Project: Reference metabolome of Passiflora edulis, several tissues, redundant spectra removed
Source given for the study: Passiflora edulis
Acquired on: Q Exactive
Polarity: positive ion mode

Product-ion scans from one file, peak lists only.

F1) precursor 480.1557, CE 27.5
70.066 [32]
119.019 [18]
143.019 [13]
145.034 [9]
155.019 [10]
161.029 [19]
170.066 [16]
173.029 [17]
185.029 [34]
197.029 [14]
198.061 [81]
203.040 [10]
215.040 [11]
216.072 [100]
228.072 [14]
234.082 [16]
245.050 [99]
258.082 [34]
263.061 [11]
275.061 [11]
288.093 [8]
305.071 [9]

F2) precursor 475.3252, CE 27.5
57.071 [1]
251.048 [2]
335.025 [1]
363.177 [2]
475.325 [100]

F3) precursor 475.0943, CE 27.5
110.035 [11]
153.041 [100]
154.025 [17]
183.051 [5]
239.041 [20]
281.051 [17]
299.062 [30]
343.052 [39]

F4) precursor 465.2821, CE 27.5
91.055 [1]
162.085 [1]
177.038 [1]
247.102 [1]
264.820 [1]
310.205 [1]
465.282 [100]

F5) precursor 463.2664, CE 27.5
67.055 [2]
69.071 [1]
79.055 [1]
81.070 [3]
84.045 [1]
91.054 [1]
93.070 [2]
95.086 [1]
100.987 [1]
107.086 [1]
149.133 [1]
299.324 [1]
323.931 [1]
323.967 [1]
352.202 [1]
463.266 [100]

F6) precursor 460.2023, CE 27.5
55.055 [8]
72.081 [100]
118.086 [74]

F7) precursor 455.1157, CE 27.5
69.709 [6]
98.210 [2]
112.896 [16]
455.116 [100]

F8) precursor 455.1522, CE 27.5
70.066 [1]
70.990 [1]
84.081 [1]
85.029 [1]
91.055 [1]
147.044 [1]
173.029 [1]
293.099 [1]
311.097 [1]
323.053 [1]
341.066 [1]
419.077 [1]
455.152 [100]

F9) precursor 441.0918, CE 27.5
69.092 [34]
71.091 [87]
71.095 [40]
98.919 [99]
237.028 [100]
255.039 [98]
279.039 [57]
399.076 [44]
441.088 [58]

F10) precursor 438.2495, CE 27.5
91.055 [100]
226.108 [31]
438.249 [57]

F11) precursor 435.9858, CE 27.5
53.039 [37]
56.966 [67]
81.034 [48]
84.960 [30]
116.986 [15]
124.991 [16]
143.002 [63]
155.001 [20]
161.012 [100]
162.991 [16]
173.012 [54]
177.007 [15]
191.023 [18]
205.002 [31]
223.012 [33]
248.991 [27]
267.001 [40]
328.949 [33]
329.017 [51]
346.959 [72]
347.026 [23]
408.974 [69]

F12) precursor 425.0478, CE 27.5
56.966 [14]
98.976 [14]
101.009 [11]
119.019 [33]
131.018 [15]
143.002 [9]
143.019 [29]
145.034 [19]
155.019 [12]
157.035 [18]
161.029 [53]
173.030 [17]
185.030 [38]
187.045 [25]
197.029 [14]
203.040 [23]
227.039 [11]
245.051 [100]
263.061 [16]
275.060 [10]
304.979 [11]
316.979 [11]

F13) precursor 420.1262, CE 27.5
85.029 [2]
98.976 [3]
127.039 [1]
136.940 [4]
138.938 [2]
165.008 [1]
174.887 [14]
219.017 [2]
237.028 [2]
281.070 [2]
315.031 [1]
315.720 [1]
321.088 [2]
420.125 [100]

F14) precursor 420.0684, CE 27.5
76.045 [11]
116.050 [12]
177.144 [13]
188.875 [11]
237.029 [15]
386.655 [13]
420.070 [100]

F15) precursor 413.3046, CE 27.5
55.055 [38]
67.055 [54]
79.055 [45]
81.070 [96]
91.055 [49]
93.070 [73]
95.086 [100]
105.070 [67]
107.086 [87]
109.102 [64]
119.086 [71]
121.101 [52]
131.086 [39]
133.101 [67]
135.117 [30]
145.101 [50]
147.117 [57]
149.132 [33]
159.117 [60]
161.132 [29]
395.295 [69]
413.303 [81]

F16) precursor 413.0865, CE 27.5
135.044 [6]
137.023 [12]
177.018 [7]
219.029 [7]
235.060 [6]
251.126 [13]
299.055 [9]
311.055 [31]
313.070 [17]
339.050 [100]
340.054 [6]
413.086 [32]

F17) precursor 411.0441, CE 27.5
56.966 [50]
81.034 [11]
84.960 [25]
98.976 [44]
116.986 [40]
124.991 [13]
134.996 [29]
143.001 [55]
158.997 [14]
161.012 [100]
162.991 [12]
177.007 [23]
179.022 [19]
186.992 [14]
203.023 [13]
205.002 [37]
223.012 [40]
248.991 [24]
267.002 [29]
291.003 [64]
309.012 [33]
321.012 [10]

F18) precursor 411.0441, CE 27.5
56.966 [52]
84.960 [31]
98.976 [81]
116.986 [49]
124.991 [27]
128.986 [15]
134.996 [22]
143.001 [76]
158.996 [21]
161.012 [100]
162.991 [14]
177.007 [28]
179.022 [15]
186.991 [22]
203.023 [22]
205.002 [45]
223.012 [36]
248.992 [30]
249.123 [22]
267.002 [41]
291.002 [89]
309.012 [53]

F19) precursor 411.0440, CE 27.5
56.966 [50]
84.960 [32]
98.976 [66]
116.986 [46]
124.991 [20]
128.986 [15]
134.996 [23]
143.001 [73]
158.996 [19]
161.012 [100]
162.991 [15]
177.007 [26]
179.023 [18]
186.991 [22]
203.023 [22]
205.002 [43]
223.012 [41]
248.991 [27]
267.002 [38]
291.002 [92]
309.013 [49]
321.013 [14]

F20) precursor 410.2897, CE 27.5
70.066 [6]
83.073 [4]
236.164 [6]
254.175 [100]
282.170 [42]
410.290 [7]

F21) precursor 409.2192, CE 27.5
52.928 [1]
67.041 [1]
67.055 [1]
70.066 [2]
104.003 [1]
128.072 [1]
129.841 [1]
146.984 [1]
149.024 [1]
156.883 [1]
170.843 [1]
193.050 [1]
299.990 [1]
409.219 [100]

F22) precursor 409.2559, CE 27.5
70.948 [1]
94.941 [1]
137.998 [1]
201.058 [1]
201.116 [1]
207.065 [4]
208.073 [5]
409.256 [100]

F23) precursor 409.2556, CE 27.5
70.066 [1]
84.045 [2]
98.941 [1]
98.947 [1]
229.075 [1]
353.219 [2]
409.256 [100]

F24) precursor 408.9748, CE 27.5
53.039 [44]
56.966 [78]
81.034 [66]
84.960 [41]
143.002 [80]
145.035 [47]
147.032 [58]
155.001 [27]
161.012 [100]
173.012 [58]
205.002 [32]
215.058 [23]
223.011 [36]
241.038 [23]
248.992 [33]
267.001 [50]
303.092 [36]
328.949 [30]
329.017 [55]
346.959 [79]
347.028 [30]
408.975 [26]

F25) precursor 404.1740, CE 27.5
56.966 [14]
98.976 [54]
116.986 [58]
122.036 [5]
134.996 [46]
137.060 [43]
140.002 [5]
153.007 [9]
158.013 [7]
226.111 [15]
235.027 [50]
244.122 [9]
253.038 [100]
271.049 [4]
276.054 [21]
344.153 [9]
404.174 [72]

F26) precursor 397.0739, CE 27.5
119.019 [1]
121.016 [1]
147.032 [3]
171.032 [2]
189.043 [4]
212.851 [2]
277.024 [4]
289.021 [1]
289.838 [1]
397.074 [100]

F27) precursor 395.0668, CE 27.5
101.009 [28]
113.009 [10]
119.019 [65]
131.019 [49]
143.019 [15]
145.035 [75]
159.050 [28]
161.029 [25]
163.045 [19]
169.034 [47]
171.050 [20]
173.029 [18]
181.035 [10]
187.045 [100]
189.024 [20]
199.045 [33]
213.024 [14]
231.035 [35]
275.025 [89]
287.025 [47]
293.035 [25]
305.036 [13]

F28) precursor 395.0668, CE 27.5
101.009 [28]
119.019 [65]
131.019 [45]
137.029 [10]
143.019 [13]
145.034 [72]
159.050 [28]
161.029 [22]
163.045 [16]
169.034 [51]
171.050 [18]
173.030 [18]
181.034 [12]
187.045 [100]
189.024 [21]
199.045 [34]
213.024 [17]
231.035 [32]
275.025 [100]
287.025 [52]
293.035 [27]
305.035 [13]

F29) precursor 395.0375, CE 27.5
56.966 [100]
70.876 [24]
70.880 [27]
98.976 [77]
110.976 [22]
116.986 [51]
119.019 [22]
128.986 [31]
134.996 [21]
147.044 [34]
158.996 [20]
161.029 [26]
177.008 [28]
213.044 [22]
219.019 [18]
233.000 [18]
233.027 [100]
233.062 [21]
237.028 [27]
239.023 [73]
257.033 [51]
281.033 [21]

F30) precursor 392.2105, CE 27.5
56.966 [56]
149.024 [11]
199.064 [18]
211.064 [10]
213.080 [40]
217.074 [27]
229.075 [93]
231.091 [38]
243.090 [13]
247.085 [77]
252.091 [15]
261.101 [12]
267.091 [8]
269.106 [20]
270.102 [8]
285.101 [7]
287.116 [11]
333.174 [10]
351.184 [51]
369.194 [100]
387.205 [9]
392.209 [29]

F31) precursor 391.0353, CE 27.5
56.966 [10]
101.008 [10]
117.040 [21]
119.019 [61]
127.024 [9]
135.050 [25]
137.029 [19]
143.018 [11]
145.035 [100]
149.023 [33]
161.030 [18]
163.045 [49]
169.034 [14]
171.014 [12]
171.050 [14]
173.030 [13]
187.045 [26]
189.025 [22]
197.065 [9]
217.019 [23]
243.035 [20]
251.025 [9]

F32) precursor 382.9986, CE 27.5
56.966 [9]
98.976 [64]
116.986 [65]
134.996 [44]
153.007 [7]
240.986 [5]
258.998 [62]
260.000 [5]
277.008 [100]
278.010 [7]
283.000 [10]
300.024 [7]
301.010 [19]
302.012 [7]
359.016 [5]

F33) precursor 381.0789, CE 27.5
67.896 [3]
77.031 [4]
188.892 [4]
201.015 [5]
381.079 [100]

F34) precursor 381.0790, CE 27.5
73.969 [5]
183.065 [6]
259.047 [6]
327.115 [5]
331.159 [5]
381.079 [100]

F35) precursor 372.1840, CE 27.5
56.964 [5]
203.059 [4]
217.074 [7]
331.157 [19]
349.168 [100]
367.179 [4]
372.184 [21]

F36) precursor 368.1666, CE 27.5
70.066 [39]
116.071 [8]
156.050 [12]
207.098 [9]
235.092 [13]
243.119 [5]
253.103 [16]
271.114 [100]
272.116 [7]
289.124 [7]
294.130 [6]
368.165 [6]

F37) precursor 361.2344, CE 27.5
55.055 [1]
67.055 [1]
69.070 [1]
71.036 [2]
71.918 [1]
72.082 [1]
81.071 [1]
91.055 [1]
95.086 [1]
97.101 [1]
117.070 [1]
118.969 [1]
121.101 [1]
149.012 [2]
149.023 [1]
158.932 [1]
171.116 [1]
263.160 [1]
279.155 [1]
290.212 [1]
348.268 [1]
361.234 [100]

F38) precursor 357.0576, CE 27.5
70.066 [15]
72.082 [3]
84.081 [10]
104.898 [3]
191.774 [3]
269.759 [3]
339.121 [4]
357.058 [100]

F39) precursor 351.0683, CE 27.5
70.055 [7]
70.931 [2]
77.111 [2]
152.022 [2]
351.068 [100]

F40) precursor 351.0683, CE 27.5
54.985 [3]
70.066 [3]
70.098 [2]
84.081 [3]
96.922 [3]
98.976 [3]
101.009 [2]
114.851 [2]
121.061 [2]
147.950 [2]
177.820 [3]
249.028 [3]
309.080 [3]
351.068 [100]

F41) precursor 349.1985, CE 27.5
55.055 [4]
57.034 [4]
67.055 [4]
70.066 [5]
79.055 [4]
81.071 [8]
83.050 [3]
84.081 [6]
85.102 [3]
91.055 [5]
93.070 [5]
95.086 [6]
105.070 [6]
107.086 [4]
119.086 [4]
133.102 [4]
141.901 [4]
151.027 [3]
275.201 [11]
349.199 [100]

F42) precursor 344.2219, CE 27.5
79.053 [5]
91.053 [6]
93.068 [4]
103.052 [9]
107.047 [5]
108.079 [12]
122.094 [9]
131.047 [5]
150.126 [23]
151.133 [8]
180.102 [6]
300.195 [100]
301.199 [4]
344.223 [57]

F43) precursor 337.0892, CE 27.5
59.783 [18]
70.116 [100]
88.341 [20]
133.035 [28]
284.624 [19]

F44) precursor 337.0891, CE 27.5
70.066 [16]
101.009 [14]
103.025 [17]
113.009 [9]
119.019 [27]
121.035 [7]
127.024 [11]
131.019 [43]
145.034 [55]
155.019 [27]
157.035 [41]
163.045 [10]
171.013 [9]
173.030 [41]
175.045 [12]
183.013 [10]
185.030 [16]
217.019 [73]
229.019 [38]
235.030 [29]
247.030 [13]
337.089 [100]

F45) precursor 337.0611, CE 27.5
101.009 [12]
103.025 [10]
113.009 [7]
119.019 [30]
127.024 [10]
131.019 [43]
145.035 [72]
149.029 [9]
155.019 [20]
157.035 [36]
163.045 [8]
171.014 [11]
173.029 [44]
175.045 [7]
185.029 [9]
189.025 [14]
201.025 [7]
217.019 [100]
229.019 [41]
235.030 [39]
247.030 [24]
258.046 [6]

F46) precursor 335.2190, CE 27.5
67.055 [1]
70.066 [1]
70.890 [3]
79.055 [1]
91.054 [1]
95.086 [1]
105.070 [1]
119.087 [1]
123.958 [1]
125.169 [1]
195.099 [1]
335.219 [100]

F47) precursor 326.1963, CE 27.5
98.985 [62]
153.003 [6]
155.019 [24]
171.014 [100]
174.992 [7]
194.030 [8]
221.102 [6]
237.097 [16]
303.181 [22]

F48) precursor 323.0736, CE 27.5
94.930 [15]
143.019 [8]
155.019 [5]
161.030 [11]
185.967 [5]
203.040 [6]
233.233 [6]
245.252 [5]
248.897 [16]
323.074 [100]

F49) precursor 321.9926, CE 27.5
98.976 [5]
116.986 [5]
177.009 [14]
201.009 [5]
219.020 [100]
220.021 [7]
242.036 [8]
256.966 [8]
298.977 [38]
321.993 [5]

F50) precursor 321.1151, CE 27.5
70.412 [1]
321.115 [100]

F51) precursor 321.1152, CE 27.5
113.889 [1]
141.065 [1]
144.116 [1]
173.030 [1]
219.035 [1]
231.071 [1]
233.048 [1]
321.115 [100]

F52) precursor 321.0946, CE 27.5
70.044 [17]
98.975 [22]
101.009 [32]
115.024 [22]
119.019 [100]
131.019 [39]
133.035 [44]
137.029 [17]
145.035 [18]
155.019 [24]
159.050 [30]
161.030 [27]
171.050 [27]
173.030 [34]
187.009 [31]
189.061 [16]
215.003 [29]
219.071 [18]
221.050 [43]
247.030 [51]
261.082 [48]
279.093 [55]

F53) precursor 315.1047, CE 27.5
57.034 [1]
69.034 [1]
70.066 [2]
72.081 [1]
79.055 [1]
81.034 [1]
82.066 [1]
83.050 [1]
84.081 [1]
85.029 [1]
86.097 [1]
97.029 [1]
107.050 [1]
131.049 [1]
135.044 [1]
153.054 [1]
153.066 [1]
157.050 [1]
185.042 [1]
221.051 [1]
292.047 [1]
315.105 [100]

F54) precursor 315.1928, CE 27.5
55.055 [1]
57.071 [2]
73.925 [1]
79.055 [1]
81.071 [1]
84.033 [1]
93.070 [1]
107.086 [1]
124.015 [1]
130.962 [1]
135.080 [1]
145.102 [1]
239.865 [1]
259.282 [2]
299.110 [1]
315.193 [100]

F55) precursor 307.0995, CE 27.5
101.009 [1]
119.019 [2]
128.002 [1]
131.019 [1]
161.030 [1]
163.046 [1]
173.029 [1]
217.055 [1]
221.051 [1]
307.100 [100]

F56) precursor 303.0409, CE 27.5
119.019 [8]
177.009 [16]
178.010 [4]
219.020 [24]
220.021 [7]
221.018 [6]
243.019 [8]
261.030 [100]
262.032 [32]
263.028 [7]
284.046 [6]

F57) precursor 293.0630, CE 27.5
154.854 [2]
161.029 [2]
161.994 [2]
293.063 [100]

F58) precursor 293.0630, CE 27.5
56.991 [4]
110.071 [5]
143.019 [5]
161.030 [7]
173.029 [7]
188.915 [12]
243.867 [5]
293.063 [100]

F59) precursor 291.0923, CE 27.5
56.966 [7]
98.976 [9]
101.009 [22]
119.019 [66]
121.017 [7]
131.019 [34]
137.030 [13]
143.019 [24]
145.035 [11]
149.030 [7]
155.019 [13]
157.034 [9]
161.029 [100]
173.030 [36]
178.049 [11]
185.029 [19]
189.061 [8]
191.040 [14]
201.060 [9]
203.040 [17]
219.072 [10]
291.092 [78]

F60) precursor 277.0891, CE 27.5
69.966 [4]
101.009 [1]
119.019 [2]
132.958 [2]
145.034 [1]
150.968 [1]
161.030 [2]
173.029 [1]
186.968 [1]
216.979 [1]
234.989 [1]
247.298 [1]
277.089 [100]

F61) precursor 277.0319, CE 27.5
119.019 [57]
131.018 [20]
143.019 [26]
155.019 [26]
161.029 [57]
173.030 [23]
277.031 [100]

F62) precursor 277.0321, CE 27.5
56.966 [65]
71.078 [55]
72.082 [21]
85.029 [28]
98.976 [52]
101.009 [29]
110.050 [20]
110.977 [19]
116.986 [30]
118.121 [19]
119.019 [100]
129.040 [18]
131.020 [35]
137.029 [24]
145.035 [28]
161.030 [94]
167.000 [17]
173.030 [22]
221.144 [20]
277.031 [27]

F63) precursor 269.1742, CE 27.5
67.055 [35]
69.034 [41]
71.050 [55]
81.070 [48]
93.070 [27]
95.086 [32]
105.070 [36]
107.086 [34]
109.101 [77]
119.086 [45]
121.101 [26]
123.081 [80]
127.112 [50]
133.101 [36]
137.096 [65]
145.101 [23]
155.106 [24]
161.096 [28]
183.101 [100]
233.153 [56]
251.164 [44]
269.173 [52]
